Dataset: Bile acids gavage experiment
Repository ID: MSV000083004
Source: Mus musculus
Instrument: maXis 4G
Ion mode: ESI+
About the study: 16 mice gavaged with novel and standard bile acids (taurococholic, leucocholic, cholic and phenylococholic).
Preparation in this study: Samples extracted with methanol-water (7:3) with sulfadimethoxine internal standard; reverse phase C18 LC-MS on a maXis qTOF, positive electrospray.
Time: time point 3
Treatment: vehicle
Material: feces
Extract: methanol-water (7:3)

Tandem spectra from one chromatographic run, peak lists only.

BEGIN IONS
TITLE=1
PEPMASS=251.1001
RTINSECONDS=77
104.1060 5
121.0881 5
125.0302 5
125.0688 5
136.0411 7
136.0762 9
146.0651 8
152.0669 5
154.9116 6
182.9295 6
184.8873 6
188.1182 5
191.9872 5
198.9300 15
199.9240 7
209.9564 6
216.9352 19
234.9521 100
END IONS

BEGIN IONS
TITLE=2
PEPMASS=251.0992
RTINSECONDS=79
108.9591 6
132.0856 7
138.0452 7
160.0782 11
164.0182 7
174.0978 7
174.9877 10
176.9004 6
180.9192 10
188.9774 11
191.0410 6
198.9312 41
199.9347 7
206.9891 7
208.9303 7
216.9325 8
234.9521 100
236.9453 9
END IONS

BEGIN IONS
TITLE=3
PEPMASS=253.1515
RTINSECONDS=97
107.0531 9
120.9843 4
147.0035 5
149.0129 5
160.0784 6
174.9831 5
180.9174 6
181.0156 5
184.9261 5
185.9021 5
198.9314 36
199.9346 14
200.9255 5
213.0506 5
216.9401 13
234.9512 100
236.9472 9
238.9120 4
END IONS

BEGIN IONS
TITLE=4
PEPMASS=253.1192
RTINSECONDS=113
144.0497 5
162.0597 5
163.0325 12
174.9871 14
180.9239 8
181.0385 11
181.9684 5
188.9764 6
194.0084 5
198.9241 8
200.0561 5
200.9174 6
211.0318 6
216.9399 28
217.0413 5
234.9512 100
235.9480 8
248.8256 6
END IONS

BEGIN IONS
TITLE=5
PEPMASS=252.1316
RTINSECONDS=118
80.0549 7
98.0365 6
116.0658 7
132.0867 10
146.0685 10
149.1113 6
168.9313 8
174.9821 15
177.9496 7
180.9305 8
183.0693 8
198.9319 32
200.9348 8
203.9371 6
228.9339 6
234.9520 100
235.9533 10
236.9482 8
END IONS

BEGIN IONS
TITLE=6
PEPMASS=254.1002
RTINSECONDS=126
116.0519 7
137.0437 7
138.0614 7
143.0792 7
145.0724 11
146.0713 6
162.0973 10
168.0715 6
171.0900 7
174.9864 23
180.9221 10
186.1454 7
198.9221 33
198.9584 6
206.0944 7
234.9509 100
235.9436 19
236.9449 15
END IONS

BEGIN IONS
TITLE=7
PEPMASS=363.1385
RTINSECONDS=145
133.0551 8
141.0692 19
148.0390 10
150.0562 12
150.0962 7
176.0730 19
181.0544 7
187.1067 9
205.1049 16
215.0815 8
230.0988 8
231.0741 7
232.1114 21
260.1025 30
276.1092 8
278.1117 37
304.0926 100
305.0893 16
END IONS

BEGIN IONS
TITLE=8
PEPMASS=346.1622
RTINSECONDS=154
107.0526 9
129.1044 11
150.0584 9
166.0624 15
167.0807 9
168.0861 13
169.0743 9
184.0756 54
185.0835 44
186.0948 26
191.0878 12
198.0920 17
246.1124 26
268.1316 9
284.1276 77
285.1339 100
286.1441 20
346.1623 32
END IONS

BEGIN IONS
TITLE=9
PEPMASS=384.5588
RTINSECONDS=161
95.0583 5
97.0353 4
110.0766 5
120.0831 5
128.0750 9
136.0650 100
148.1136 5
181.0630 5
189.0480 4
195.0812 4
228.1350 5
257.0156 7
310.9794 5
314.1423 4
319.1343 4
369.0516 4
379.0319 12
381.0305 5
END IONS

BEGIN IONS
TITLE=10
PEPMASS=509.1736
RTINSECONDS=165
110.0752 18
120.0861 11
130.0922 12
136.0792 15
144.0822 31
158.0622 16
170.0621 100
171.0680 17
181.0830 14
183.0721 19
184.0755 14
186.0925 36
192.0815 13
197.0816 15
210.0937 26
214.0869 96
215.0892 20
238.0874 22
END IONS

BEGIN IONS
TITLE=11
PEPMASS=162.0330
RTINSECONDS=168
89.0432 24
91.0597 6
105.0605 9
107.0531 21
116.0540 100
117.0598 18
126.0339 4
132.0465 7
133.0554 11
134.0633 29
135.0474 8
135.0679 4
136.0264 4
136.0574 4
143.0441 8
144.0477 48
146.0602 16
153.0808 6
END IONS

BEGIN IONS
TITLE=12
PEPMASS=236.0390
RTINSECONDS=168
107.0538 3
134.0629 4
144.0472 16
145.0559 4
146.0629 12
162.0569 100
163.0627 8
164.0733 18
179.0602 4
183.0333 4
200.0024 8
202.0153 7
210.0095 3
210.0451 5
220.0261 11
225.0349 3
228.0167 4
228.0558 4
END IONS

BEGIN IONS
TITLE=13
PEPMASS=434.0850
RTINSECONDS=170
162.0569 47
163.0601 6
208.0612 91
209.0647 9
230.0424 100
246.0060 6
264.0164 7
282.0269 31
300.0395 15
END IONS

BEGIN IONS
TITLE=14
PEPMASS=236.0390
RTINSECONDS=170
116.0524 6
122.0643 3
134.0650 9
144.0455 6
146.0613 11
162.0569 100
163.0625 14
164.0721 13
174.0242 4
200.0034 7
202.0169 8
208.0247 3
210.0448 3
220.0281 14
228.0176 8
228.0546 5
END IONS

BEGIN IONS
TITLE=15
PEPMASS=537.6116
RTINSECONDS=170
162.0575 14
208.0608 100
209.0654 13
282.0276 5
331.0599 3
453.0592 34
454.0613 6
471.0687 34
472.0724 7
END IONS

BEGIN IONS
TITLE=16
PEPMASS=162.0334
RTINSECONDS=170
79.0609 4
89.0436 30
90.0485 7
99.0170 3
106.0671 6
107.0548 11
116.0538 100
117.0359 5
117.0596 14
119.0245 4
119.0431 4
133.0568 18
134.0620 34
135.0662 4
143.0397 5
144.0475 49
145.0500 14
146.0626 4
END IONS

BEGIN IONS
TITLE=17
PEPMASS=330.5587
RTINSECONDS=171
162.0569 100
163.0605 9
190.0512 7
202.0191 4
208.0603 11
210.0447 4
220.0296 4
228.0534 5
238.0392 10
246.0068 8
254.0347 4
256.0478 17
264.0176 9
282.0274 53
283.0301 6
300.0394 10
END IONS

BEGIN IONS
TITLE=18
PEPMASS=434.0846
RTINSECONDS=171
162.0566 40
163.0592 5
190.0510 16
208.0604 33
209.0644 4
230.0423 100
264.0176 5
282.0276 30
283.0318 4
300.0379 6
END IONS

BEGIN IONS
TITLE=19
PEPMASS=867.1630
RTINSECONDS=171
208.0615 8
453.0586 100
454.0607 21
455.0637 5
471.0694 43
472.0711 9
END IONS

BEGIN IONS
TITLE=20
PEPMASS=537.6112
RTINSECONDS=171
162.0566 47
163.0604 4
190.0513 36
191.0542 6
208.0611 100
209.0639 10
282.0283 11
453.0594 69
454.0635 14
471.0683 28
472.0724 8
END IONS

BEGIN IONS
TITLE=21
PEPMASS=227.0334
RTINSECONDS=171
116.0525 16
134.0638 20
135.0687 4
136.0817 3
144.0472 30
145.0507 4
148.0417 4
162.0569 100
163.0607 11
174.0244 4
184.0064 3
202.0147 9
208.0258 8
210.0443 9
220.0269 6
END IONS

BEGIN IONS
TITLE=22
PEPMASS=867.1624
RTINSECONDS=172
208.0610 10
453.0575 100
454.0605 20
455.0656 5
471.0690 39
472.0712 8
END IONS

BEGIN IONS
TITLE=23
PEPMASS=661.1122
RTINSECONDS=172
162.0573 11
163.0611 4
190.0505 9
208.0613 19
246.0078 12
264.0178 11
282.0268 56
283.0308 16
300.0370 14
305.0393 3
453.0567 100
454.0610 17
455.0620 4
471.0675 33
472.0668 9
END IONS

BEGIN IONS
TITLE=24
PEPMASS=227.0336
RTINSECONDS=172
116.0524 9
134.0606 10
136.0782 5
144.0479 13
162.0566 100
163.0595 9
164.0590 4
172.0082 6
174.0217 5
192.0322 5
202.0186 14
208.0288 6
210.0432 18
220.0269 14
END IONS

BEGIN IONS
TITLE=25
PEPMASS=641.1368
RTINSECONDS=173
162.0581 13
190.0516 21
208.0609 100
209.0644 11
230.0411 20
437.0831 4
453.0589 44
454.0635 11
471.0707 21
472.0768 5
END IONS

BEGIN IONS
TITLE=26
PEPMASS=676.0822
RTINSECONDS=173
138.0589 10
156.0769 24
162.0566 50
190.0511 23
208.0589 38
378.0311 12
381.0514 21
396.0399 25
397.0428 25
399.0583 20
423.0280 38
424.0304 10
425.0414 16
466.1052 11
469.0323 100
470.0302 36
471.0616 10
492.2174 11
END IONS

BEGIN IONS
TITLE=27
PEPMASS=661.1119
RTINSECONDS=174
141.0128 8
162.0570 25
173.1012 9
208.0629 22
209.0621 13
214.1133 8
215.1383 8
264.0146 18
282.0291 98
283.0285 22
314.1602 8
453.0610 100
454.0546 27
455.0661 8
456.1736 9
471.0661 37
472.0776 17
618.7556 9
END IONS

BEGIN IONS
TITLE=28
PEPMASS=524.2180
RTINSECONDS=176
116.0731 22
162.0588 13
164.0596 13
171.1471 11
185.1343 11
190.0540 14
208.0591 39
209.1067 11
223.1407 20
277.1892 20
294.2161 39
295.2160 11
297.1092 19
315.1677 18
320.1980 21
410.2054 10
440.2566 100
441.2559 21
END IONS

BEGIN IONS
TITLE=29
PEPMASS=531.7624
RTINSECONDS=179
120.0841 100
121.0867 15
159.1136 10
165.1045 81
175.1191 20
186.0935 14
199.1085 9
227.0977 9
242.0824 13
248.1399 12
259.1065 32
274.1884 46
276.1361 53
277.1373 22
333.1589 10
403.2258 12
434.2066 12
530.2313 10
END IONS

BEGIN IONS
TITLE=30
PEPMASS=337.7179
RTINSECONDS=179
84.0862 14
86.1016 43
129.1073 39
130.0902 19
147.1165 30
157.1031 8
157.1352 100
185.1301 60
185.1680 23
201.1235 19
213.1587 19
229.1179 11
234.1234 26
240.1343 18
258.1444 83
259.1461 13
276.1549 39
277.1571 11
END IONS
